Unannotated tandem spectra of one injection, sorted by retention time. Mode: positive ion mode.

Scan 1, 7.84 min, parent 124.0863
m/z 124.087, 100 / 77.072, 3

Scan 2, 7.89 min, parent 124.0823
m/z 116.974, 82 / 115.972, 100 / 84.045, 89 / 83.062, 57

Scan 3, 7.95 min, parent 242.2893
m/z 242.286, 100 / 237.890, 12 / 231.906, 6 / 223.170, 6 / 199.092, 5 / 198.186, 5 / 107.966, 9 / 85.092, 6

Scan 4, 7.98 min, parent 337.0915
m/z 321.280, 62 / 285.036, 65 / 268.135, 54 / 261.235, 81 / 219.972, 100 / 190.899, 54

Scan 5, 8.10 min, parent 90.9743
m/z 88.505, 100 / 88.005, 83

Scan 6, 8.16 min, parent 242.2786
m/z 228.888, 25 / 222.895, 32 / 218.893, 38 / 210.888, 26 / 184.888, 100

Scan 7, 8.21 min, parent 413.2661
m/z 413.271, 100 / 411.304, 7 / 393.370, 7 / 351.680, 7 / 309.781, 9 / 255.120, 7 / 206.894, 10 / 158.964, 8 / 109.101, 27 / 99.115, 7

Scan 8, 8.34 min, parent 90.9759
m/z 88.004, 100

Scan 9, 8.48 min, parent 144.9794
m/z 144.979, 26 / 131.963, 12 / 123.967, 5 / 122.965, 3 / 121.967, 100 / 104.044, 4

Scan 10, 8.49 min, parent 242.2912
m/z 184.890, 67 / 179.112, 44 / 107.968, 37 / 85.103, 91 / 85.090, 100

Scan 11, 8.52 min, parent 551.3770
m/z 551.370, 100 / 548.539, 14 / 404.759, 13 / 367.023, 14 / 299.346, 14 / 298.349, 28 / 214.022, 13 / 203.127, 14 / 191.904, 20 / 184.891, 14

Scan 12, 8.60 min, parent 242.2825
m/z 184.899, 45 / 160.087, 47 / 115.964, 43 / 85.101, 100

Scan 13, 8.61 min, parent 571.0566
m/z 571.054, 100 / 569.304, 11 / 568.569, 26 / 545.929, 12 / 521.757, 11 / 346.780, 13 / 296.870, 12 / 288.980, 14 / 270.976, 17 / 184.889, 19

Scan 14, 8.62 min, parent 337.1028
m/z 337.104, 100 / 335.248, 6 / 321.310, 7 / 319.289, 6 / 296.147, 6 / 276.161, 6 / 226.185, 10 / 217.123, 5 / 192.017, 7 / 184.884, 7

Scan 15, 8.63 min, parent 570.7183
m/z 570.717, 100 / 568.658, 6 / 568.570, 23 / 567.359, 6 / 483.249, 7 / 429.915, 6 / 284.977, 6 / 277.198, 6 / 190.905, 6 / 146.093, 6

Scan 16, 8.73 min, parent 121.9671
m/z 122.094, 8 / 122.071, 16 / 121.969, 100 / 121.037, 6 / 120.985, 9 / 120.963, 8

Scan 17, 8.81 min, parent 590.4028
m/z 590.402, 83 / 588.557, 58 / 588.397, 9 / 587.548, 100 / 352.803, 7 / 343.170, 9 / 264.272, 11 / 252.874, 6 / 236.245, 7 / 186.129, 7

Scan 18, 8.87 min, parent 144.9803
m/z 144.982, 33 / 131.962, 16 / 123.965, 6 / 122.972, 3 / 121.966, 100 / 121.913, 3 / 77.931, 2

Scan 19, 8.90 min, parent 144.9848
m/z 144.982, 22 / 131.961, 14 / 123.966, 4 / 121.967, 100 / 117.958, 3 / 115.967, 3

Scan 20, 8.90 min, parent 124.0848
m/z 124.087, 100 / 116.972, 1 / 101.948, 1

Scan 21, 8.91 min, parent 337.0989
m/z 320.333, 100 / 308.896, 79 / 268.085, 75 / 255.131, 64 / 232.221, 61 / 184.891, 93 / 184.175, 79 / 169.104, 64 / 169.031, 96 / 168.046, 86

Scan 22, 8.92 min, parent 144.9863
m/z 144.983, 26 / 131.962, 16 / 123.967, 5 / 122.969, 3 / 121.966, 100 / 118.974, 3 / 117.956, 2

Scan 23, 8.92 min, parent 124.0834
m/z 124.087, 100 / 116.964, 1 / 112.951, 1 / 91.050, 1 / 83.058, 1 / 76.043, 1

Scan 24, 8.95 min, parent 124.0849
m/z 124.088, 100 / 116.971, 1 / 108.884, 1 / 107.053, 1 / 84.082, 1 / 83.059, 3

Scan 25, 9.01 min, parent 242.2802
m/z 228.896, 36 / 227.170, 31 / 107.968, 39 / 98.033, 33 / 85.103, 100

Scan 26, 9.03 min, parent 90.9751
m/z 89.002, 38 / 88.004, 100

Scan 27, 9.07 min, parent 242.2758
m/z 202.090, 35 / 189.104, 58 / 184.894, 100 / 174.029, 52 / 160.087, 38 / 141.169, 42 / 133.975, 48 / 128.148, 42 / 99.120, 54 / 99.082, 48

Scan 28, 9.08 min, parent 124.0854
m/z 124.087, 100 / 115.969, 2 / 84.046, 1 / 74.882, 1

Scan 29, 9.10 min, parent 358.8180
m/z 357.194, 37 / 284.926, 23 / 242.854, 24 / 236.168, 22 / 208.913, 23 / 190.903, 100 / 184.891, 55 / 158.962, 30 / 92.980, 23 / 82.945, 24

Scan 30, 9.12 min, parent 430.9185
m/z 429.329, 36 / 429.277, 19 / 404.947, 10 / 364.781, 10 / 226.953, 100 / 226.920, 9 / 222.974, 16 / 183.860, 10 / 182.044, 9 / 158.965, 17

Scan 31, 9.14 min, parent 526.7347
m/z 524.832, 9 / 342.783, 7 / 302.832, 7 / 252.877, 12 / 226.953, 22 / 226.913, 7 / 192.905, 14 / 191.903, 17 / 190.902, 100 / 80.948, 7

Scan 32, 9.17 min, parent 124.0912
m/z 116.969, 93 / 97.071, 100 / 93.044, 62 / 84.057, 59

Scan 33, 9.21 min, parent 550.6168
m/z 503.829, 20 / 416.263, 26 / 386.159, 23 / 353.187, 22 / 298.352, 100 / 282.814, 28 / 243.014, 35 / 226.949, 24 / 216.924, 43 / 208.890, 25

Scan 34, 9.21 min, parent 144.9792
m/z 144.983, 32 / 131.963, 17 / 123.966, 5 / 121.966, 100

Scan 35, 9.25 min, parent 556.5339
m/z 556.538, 100 / 553.846, 18 / 553.350, 22 / 538.518, 58 / 388.936, 18 / 352.802, 16 / 284.811, 23 / 226.951, 32 / 218.923, 18 / 216.930, 19

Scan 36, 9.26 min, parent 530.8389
m/z 227.955, 12 / 226.954, 100 / 211.130, 10 / 208.909, 13 / 190.903, 18 / 184.889, 10 / 173.997, 11 / 158.964, 27 / 123.082, 10 / 90.977, 41

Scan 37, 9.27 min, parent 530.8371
m/z 480.876, 8 / 442.736, 8 / 326.879, 9 / 294.946, 8 / 227.952, 12 / 226.952, 100 / 200.955, 10 / 190.904, 29 / 158.967, 28 / 90.977, 34

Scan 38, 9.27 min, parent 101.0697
m/z 101.072, 100 / 98.008, 13 / 97.010, 7

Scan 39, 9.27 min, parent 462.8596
m/z 305.018, 7 / 296.950, 7 / 247.954, 8 / 226.949, 100 / 188.906, 8 / 185.888, 8 / 184.890, 22 / 158.964, 43 / 90.977, 16 / 80.946, 7

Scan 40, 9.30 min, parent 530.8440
m/z 483.780, 5 / 362.931, 6 / 282.820, 7 / 226.953, 100 / 193.914, 6 / 190.903, 9 / 184.885, 5 / 158.965, 22 / 119.084, 5 / 90.977, 13

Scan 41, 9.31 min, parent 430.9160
m/z 429.330, 11 / 429.287, 6 / 428.308, 7 / 244.937, 8 / 228.127, 6 / 226.953, 100 / 208.927, 7 / 184.887, 7 / 158.962, 25 / 90.977, 22

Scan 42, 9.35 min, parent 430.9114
m/z 429.328, 16 / 429.270, 7 / 384.880, 8 / 364.984, 5 / 363.005, 6 / 294.919, 6 / 226.953, 100 / 226.924, 23 / 158.965, 50 / 90.972, 6

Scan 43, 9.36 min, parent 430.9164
m/z 429.314, 11 / 429.276, 7 / 283.012, 8 / 226.952, 100 / 204.927, 8 / 184.887, 8 / 169.017, 8 / 158.964, 15 / 90.976, 35 / 85.101, 8

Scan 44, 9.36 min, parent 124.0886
m/z 124.087, 100 / 122.085, 2 / 84.056, 2

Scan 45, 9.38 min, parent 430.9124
m/z 429.296, 9 / 428.309, 8 / 365.014, 12 / 227.956, 20 / 226.952, 100 / 218.880, 8 / 184.892, 8 / 158.967, 25 / 133.003, 8 / 90.978, 24

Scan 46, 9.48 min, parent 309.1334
m/z 309.132, 100 / 307.191, 7 / 307.159, 9 / 279.066, 7 / 267.200, 11 / 263.968, 16 / 250.157, 8 / 240.970, 8 / 158.966, 7 / 141.985, 7

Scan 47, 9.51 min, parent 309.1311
m/z 309.135, 100 / 307.179, 9 / 307.143, 6 / 238.986, 5 / 208.200, 5 / 169.037, 5 / 137.055, 5 / 113.099, 7 / 90.983, 10 / 80.946, 5

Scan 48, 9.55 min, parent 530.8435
m/z 511.996, 4 / 465.006, 7 / 462.943, 5 / 329.007, 5 / 284.816, 7 / 252.872, 5 / 226.951, 100 / 202.968, 5 / 158.965, 27 / 90.978, 22

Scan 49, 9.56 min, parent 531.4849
m/z 531.488, 94 / 529.544, 5 / 529.406, 5 / 362.933, 4 / 228.964, 5 / 227.958, 4 / 226.953, 100 / 190.908, 7 / 158.966, 25 / 90.979, 7

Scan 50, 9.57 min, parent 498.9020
m/z 388.845, 10 / 365.096, 7 / 363.925, 6 / 362.933, 16 / 320.867, 8 / 295.902, 6 / 227.956, 11 / 226.953, 100 / 158.965, 36 / 90.978, 33

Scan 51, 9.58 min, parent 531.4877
m/z 531.489, 100 / 529.548, 3 / 529.359, 4 / 362.928, 5 / 326.894, 3 / 226.952, 53 / 200.954, 3 / 191.907, 3 / 158.967, 11 / 90.977, 10

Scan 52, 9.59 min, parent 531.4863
m/z 531.486, 100 / 464.883, 2 / 410.350, 2 / 362.926, 5 / 294.942, 3 / 227.957, 6 / 226.952, 66 / 208.905, 2 / 158.965, 10 / 90.977, 15

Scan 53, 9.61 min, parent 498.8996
m/z 454.984, 7 / 362.921, 16 / 341.001, 7 / 227.959, 11 / 226.952, 100 / 216.930, 9 / 185.895, 7 / 184.885, 11 / 158.964, 21 / 90.976, 14

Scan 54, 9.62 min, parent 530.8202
m/z 493.047, 4 / 362.923, 4 / 294.943, 4 / 228.955, 4 / 227.951, 10 / 226.951, 100 / 190.894, 4 / 174.137, 3 / 158.965, 39 / 90.977, 28

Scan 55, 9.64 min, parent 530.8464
m/z 462.480, 5 / 460.969, 5 / 326.877, 6 / 256.967, 5 / 226.952, 100 / 200.952, 17 / 184.887, 10 / 158.964, 33 / 130.097, 5 / 90.977, 35

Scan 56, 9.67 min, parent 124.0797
m/z 83.060, 100

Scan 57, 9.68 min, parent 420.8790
m/z 419.317, 17 / 419.280, 31 / 240.920, 13 / 226.955, 63 / 219.926, 12 / 216.924, 100 / 158.966, 38 / 146.986, 16 / 90.975, 33 / 82.945, 20

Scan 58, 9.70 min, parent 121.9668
m/z 122.070, 16 / 121.966, 100

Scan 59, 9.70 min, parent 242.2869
m/z 242.284, 100 / 197.991, 5 / 184.980, 3 / 184.893, 7 / 184.088, 2 / 175.950, 3 / 172.978, 3 / 107.971, 14 / 106.951, 4

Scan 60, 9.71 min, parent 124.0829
m/z 97.905, 48 / 84.057, 38 / 83.057, 100

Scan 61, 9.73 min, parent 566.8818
m/z 430.915, 10 / 362.927, 65 / 310.315, 15 / 300.744, 10 / 294.942, 20 / 282.280, 15 / 230.984, 9 / 226.953, 100 / 158.964, 38 / 90.976, 19

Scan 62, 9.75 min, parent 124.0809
m/z 106.068, 68 / 94.097, 93 / 83.061, 100

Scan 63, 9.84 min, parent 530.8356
m/z 462.877, 3 / 362.933, 4 / 228.956, 3 / 226.952, 100 / 226.910, 4 / 158.964, 33 / 149.087, 3 / 140.061, 3 / 90.975, 9 / 80.947, 5

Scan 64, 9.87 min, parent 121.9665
m/z 121.966, 100 / 105.069, 10

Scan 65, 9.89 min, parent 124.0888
m/z 124.087, 100 / 115.963, 1 / 98.096, 1 / 83.062, 4

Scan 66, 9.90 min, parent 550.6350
m/z 550.629, 100 / 535.267, 3 / 300.355, 3 / 298.345, 15 / 296.330, 3 / 243.951, 3 / 226.958, 5 / 217.900, 2 / 216.918, 3 / 90.974, 6

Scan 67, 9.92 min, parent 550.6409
m/z 486.216, 27 / 408.288, 25 / 319.053, 31 / 298.356, 100 / 243.942, 41 / 226.947, 71 / 184.890, 24 / 158.970, 39 / 158.055, 24 / 80.947, 24

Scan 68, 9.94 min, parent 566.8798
m/z 564.377, 12 / 430.914, 44 / 362.926, 48 / 300.360, 8 / 282.284, 27 / 227.954, 10 / 226.953, 100 / 160.973, 11 / 158.965, 47 / 90.978, 24

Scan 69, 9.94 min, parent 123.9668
m/z 123.965, 100 / 115.948, 17 / 107.058, 21

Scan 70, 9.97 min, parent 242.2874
m/z 242.284, 100 / 224.197, 5 / 107.967, 11 / 90.974, 3

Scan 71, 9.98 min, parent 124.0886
m/z 124.087, 100 / 107.059, 1 / 84.058, 2 / 83.061, 2

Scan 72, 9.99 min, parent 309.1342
m/z 309.131, 100 / 307.241, 7 / 268.302, 10 / 261.993, 7 / 241.044, 9 / 185.889, 8 / 184.884, 9 / 179.144, 7 / 172.980, 9 / 106.950, 11

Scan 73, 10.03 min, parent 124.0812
m/z 108.060, 35 / 107.062, 48 / 105.046, 31 / 84.045, 26 / 83.063, 100 / 83.048, 27 / 82.066, 45

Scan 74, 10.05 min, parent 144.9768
m/z 131.960, 15 / 123.963, 3 / 122.968, 4 / 121.966, 100

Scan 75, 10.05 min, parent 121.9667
m/z 121.964, 100 / 105.074, 7

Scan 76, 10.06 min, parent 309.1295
m/z 309.131, 100 / 307.188, 8 / 242.985, 9 / 239.958, 5 / 172.982, 6 / 168.140, 6 / 158.969, 5 / 142.922, 7 / 139.011, 8 / 90.976, 18

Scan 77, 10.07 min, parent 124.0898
m/z 124.087, 100 / 83.061, 1

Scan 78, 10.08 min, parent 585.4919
m/z 583.375, 98 / 582.860, 47 / 582.371, 100 / 352.903, 62 / 232.092, 62 / 226.953, 69 / 200.954, 55 / 158.964, 91 / 97.108, 44 / 90.976, 52

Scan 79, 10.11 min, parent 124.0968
m/z 83.060, 100

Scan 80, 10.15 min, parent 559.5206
m/z 559.516, 100 / 426.996, 5 / 323.049, 5 / 257.152, 5 / 254.985, 5 / 226.952, 32 / 218.919, 14 / 216.920, 11 / 158.963, 21 / 90.975, 6

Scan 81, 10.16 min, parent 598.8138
m/z 596.596, 6 / 453.026, 5 / 430.911, 8 / 362.926, 29 / 361.852, 5 / 294.937, 6 / 256.971, 6 / 226.953, 100 / 200.953, 14 / 158.963, 49

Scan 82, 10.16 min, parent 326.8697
m/z 279.915, 6 / 261.892, 4 / 226.122, 4 / 205.874, 3 / 203.060, 3 / 198.999, 3 / 190.903, 6 / 158.964, 37 / 108.986, 3 / 90.976, 100

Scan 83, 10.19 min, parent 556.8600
m/z 513.034, 23 / 489.026, 26 / 487.006, 28 / 390.984, 31 / 354.892, 35 / 352.902, 66 / 226.951, 100 / 216.919, 61 / 171.007, 23 / 158.967, 52

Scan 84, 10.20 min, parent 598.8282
m/z 596.893, 5 / 430.910, 12 / 363.938, 7 / 362.928, 46 / 294.933, 21 / 294.878, 5 / 227.961, 7 / 226.954, 100 / 158.965, 31 / 90.977, 20

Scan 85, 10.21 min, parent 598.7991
m/z 596.605, 7 / 596.378, 5 / 560.989, 5 / 430.914, 13 / 362.928, 19 / 336.926, 7 / 294.943, 12 / 226.953, 100 / 158.966, 40 / 90.976, 20

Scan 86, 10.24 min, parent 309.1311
m/z 309.130, 100 / 307.188, 9 / 261.994, 10 / 261.041, 7 / 251.091, 6 / 240.971, 17 / 193.078, 6 / 172.982, 18 / 107.962, 6 / 90.975, 10

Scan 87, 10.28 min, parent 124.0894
m/z 124.087, 100 / 121.011, 1 / 115.914, 1 / 109.932, 2 / 83.059, 1 / 81.061, 1 / 81.040, 1

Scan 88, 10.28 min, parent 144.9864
m/z 144.983, 24 / 131.962, 13 / 123.967, 5 / 121.966, 100

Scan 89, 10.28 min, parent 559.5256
m/z 559.520, 100 / 557.507, 11 / 557.040, 5 / 422.251, 5 / 421.243, 6 / 395.018, 5 / 286.906, 5 / 226.952, 22 / 158.966, 11 / 90.977, 12

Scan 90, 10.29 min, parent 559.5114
m/z 434.992, 31 / 430.905, 29 / 422.970, 31 / 420.882, 48 / 352.900, 59 / 323.047, 40 / 226.955, 100 / 216.925, 42 / 158.959, 39 / 90.975, 59

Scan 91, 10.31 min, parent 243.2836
m/z 241.256, 22 / 185.066, 41 / 107.968, 100 / 106.959, 30 / 90.979, 37

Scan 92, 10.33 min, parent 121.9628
m/z 121.967, 100 / 121.930, 7 / 121.031, 6

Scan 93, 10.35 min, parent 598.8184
m/z 596.887, 9 / 596.391, 11 / 580.603, 7 / 430.915, 7 / 362.923, 47 / 294.939, 11 / 226.950, 100 / 200.957, 13 / 158.962, 18 / 90.973, 12

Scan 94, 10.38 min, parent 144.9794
m/z 144.983, 27 / 131.961, 12 / 123.964, 8 / 122.972, 2 / 121.967, 100

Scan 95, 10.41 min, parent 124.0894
m/z 124.088, 100 / 107.062, 2 / 83.063, 1

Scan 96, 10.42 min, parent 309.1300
m/z 309.133, 100 / 307.312, 8 / 307.216, 8 / 241.035, 7 / 237.109, 7 / 181.085, 8 / 175.035, 10 / 172.983, 8 / 170.968, 10 / 148.983, 7

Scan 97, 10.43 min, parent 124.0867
m/z 124.088, 100 / 83.061, 4

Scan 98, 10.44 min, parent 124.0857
m/z 124.087, 100 / 98.943, 1 / 83.061, 1 / 82.066, 1

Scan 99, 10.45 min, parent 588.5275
m/z 586.326, 76 / 585.255, 74 / 455.058, 78 / 434.953, 68 / 383.912, 68 / 264.224, 68 / 254.983, 70 / 216.923, 100 / 158.970, 66 / 80.947, 100

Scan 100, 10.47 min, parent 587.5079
m/z 585.522, 50 / 584.714, 47 / 524.199, 49 / 387.084, 38 / 279.854, 41 / 246.997, 42 / 226.959, 100 / 222.982, 38 / 181.029, 51 / 80.948, 47

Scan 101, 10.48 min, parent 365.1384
m/z 365.135, 34 / 363.218, 5 / 231.003, 9 / 226.953, 62 / 162.997, 6 / 158.965, 100 / 158.934, 6 / 149.021, 5 / 140.070, 6 / 90.977, 75

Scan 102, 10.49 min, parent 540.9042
m/z 538.601, 9 / 538.529, 25 / 537.517, 19 / 336.927, 23 / 299.312, 12 / 283.282, 14 / 282.283, 100 / 281.293, 15 / 277.153, 16 / 200.957, 24

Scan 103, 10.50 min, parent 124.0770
m/z 122.083, 76 / 115.961, 94 / 83.058, 100 / 82.067, 76

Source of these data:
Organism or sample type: Homo sapiens
Instrument: impact
This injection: method: C18 reverse phase, ESI positive, Maxis Impact HD; time: day 24; material: feces; extract: ethanol-water (9:1); clinical group: healthy
Dataset: Malawi Legume Study
Repository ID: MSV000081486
